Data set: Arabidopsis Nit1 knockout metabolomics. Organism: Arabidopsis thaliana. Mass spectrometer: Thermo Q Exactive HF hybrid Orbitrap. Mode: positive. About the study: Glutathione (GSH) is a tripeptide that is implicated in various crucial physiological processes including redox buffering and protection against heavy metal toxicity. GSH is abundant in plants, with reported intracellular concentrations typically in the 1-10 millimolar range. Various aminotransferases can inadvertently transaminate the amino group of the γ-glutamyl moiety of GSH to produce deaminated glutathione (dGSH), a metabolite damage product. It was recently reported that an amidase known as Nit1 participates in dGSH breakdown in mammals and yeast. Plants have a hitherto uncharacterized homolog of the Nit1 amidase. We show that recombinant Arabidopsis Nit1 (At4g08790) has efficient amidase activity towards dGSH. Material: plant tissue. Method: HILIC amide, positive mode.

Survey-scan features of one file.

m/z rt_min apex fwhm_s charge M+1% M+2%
116.0708 8.21 6.6e6 3 1 7 -
121.0694 8.21 3.6e6 3 - - -
247.1292 8.21 3.5e6 2 1 11 -
118.0864 8.21 3.1e6 15 - - -
261.1085 8.21 2.5e6 2 - - -
88.0758 8.22 1.0e7 8 - - -
510.2200 8.22 2.1e6 2 1 26 -
502.2626 8.23 2.7e6 3 1 30 -
314.1098 8.23 8.2e6 5 1 14 -
102.0551 8.24 6.2e6 4 - - -
64.0201 8.25 4.3e6 3 - - -
462.1067 8.25 1.4e6 2 - - -
100.0758 8.26 7.4e6 8 - - -
64.0190 8.26 6.8e6 3 - - -
73.0289 8.26 2.1e6 4 - - -
125.0428 8.27 1.1e7 4 1 3 -
245.1611 8.27 9.7e6 4 1 12 -
331.1505 8.27 8.0e6 3 1 14 -
214.0833 8.27 2.8e6 4 - - -
203.1030 8.27 1.7e6 3 - - -
388.1355 8.28 6.0e6 3 1 16 -
124.0871 8.28 5.8e6 3 1 5 -
170.1654 8.28 5.6e6 3 1 12 -
157.0610 8.28 4.0e6 4 - - -
164.0920 8.28 3.4e6 2 - - -
207.0802 8.28 3.3e6 3 - - -
252.1082 8.28 2.3e6 7 - - -
196.0643 8.28 2.2e6 3 - - -
261.0910 8.28 1.9e6 3 - - -
216.0984 8.28 1.7e6 3 - - -
188.0919 8.28 1.3e6 4 - - -
115.0868 8.29 9.3e6 2 1 3 -
158.0814 8.29 7.2e6 3 1 8 -
152.0569 8.29 5.4e6 3 1 5 -
258.1096 8.29 2.3e6 3 - - -
398.1298 8.29 2.1e6 4 - - -
414.1248 8.29 1.9e6 2 - - -
125.0711 8.29 1.8e6 2 - - -
356.1193 8.29 1.7e6 3 - - -
70.0653 8.29 1.6e6 2 - - -
176.1052 8.29 1.6e6 2 - - -
321.1595 8.29 1.5e6 2 - - -
252.0903 8.29 1.5e6 3 - - -
289.1219 8.29 1.4e6 3 - - -
177.0396 8.29 1.3e6 3 - - -
312.1307 8.29 5.9e6 2 - - -
85.0286 8.30 3.5e6 2 - - -
233.1211 8.30 2.2e6 6 - - -
88.0758 8.31 6.8e6 2 - - -
251.1064 8.31 6.3e6 3 - - -
176.0920 8.31 5.3e6 4 1 5 -
143.0817 8.31 1.3e6 4 - - -
163.0602 8.31 1.0e7 1 - - -
254.1139 8.31 5.6e6 2 1 12 -
361.0707 8.31 2.3e6 2 1 17 48
222.0798 8.31 1.7e6 6 - - -
217.0822 8.31 1.7e6 4 - - -
279.1191 8.31 1.3e6 5 - - -
462.1823 8.32 5.4e6 3 1 23 -
238.0924 8.32 2.8e6 3 - - -
152.0378 8.32 1.9e6 2 - - -
236.0765 8.32 1.3e6 3 - - -
263.0878 8.32 1.1e7 2 1 12 10
289.0922 8.32 9.8e6 3 1 13 -
400.1455 8.32 5.0e6 2 - - -
256.1023 8.32 4.3e6 3 - - -
69.0337 8.32 4.0e6 3 - - -
99.0442 8.32 3.5e6 3 - - -
342.1400 8.32 3.5e6 3 1 20 -
515.2605 8.32 2.3e6 3 1 32 -
274.0925 8.32 2.3e6 2 - - -
109.0286 8.32 1.8e6 3 - - -
284.0979 8.32 1.8e6 3 - - -
168.0657 8.32 1.7e6 3 - - -
580.2088 8.32 1.5e6 2 - - -
432.1717 8.32 1.4e6 3 - - -
592.2090 8.32 1.3e6 2 - - -
115.0391 8.32 1.3e6 3 - - -
198.0975 8.33 7.2e6 3 1 8 -
259.0816 8.33 5.1e6 3 1 12 -
307.1028 8.33 4.1e6 3 1 12 -
358.1349 8.33 3.8e6 2 1 12 -
265.1220 8.33 3.5e6 3 - - -
90.0356 8.33 3.2e6 3 - - -
90.0374 8.33 1.9e6 3 - - -
231.0980 8.33 1.6e6 6 - - -
534.2037 8.33 1.5e6 3 - - -
271.0816 8.33 1.4e6 3 - - -
264.1082 8.33 1.3e6 3 - - -
550.1773 8.33 1.2e6 2 - - -
300.1289 8.34 6.1e6 3 1 10 -
210.0799 8.34 1.3e6 2 - - -
234.0976 8.34 4.2e6 4 1 15 -
246.1452 8.34 3.1e6 2 1 13 -
252.1445 8.34 2.6e6 3 - - -
726.3828 8.34 1.3e6 3 2 104 -
263.1241 8.35 7.7e6 5 1 10 -
504.1929 8.35 7.3e6 3 1 19 -
381.0799 8.35 7.2e6 6 1 15 9
340.1244 8.35 5.1e6 4 1 15 -
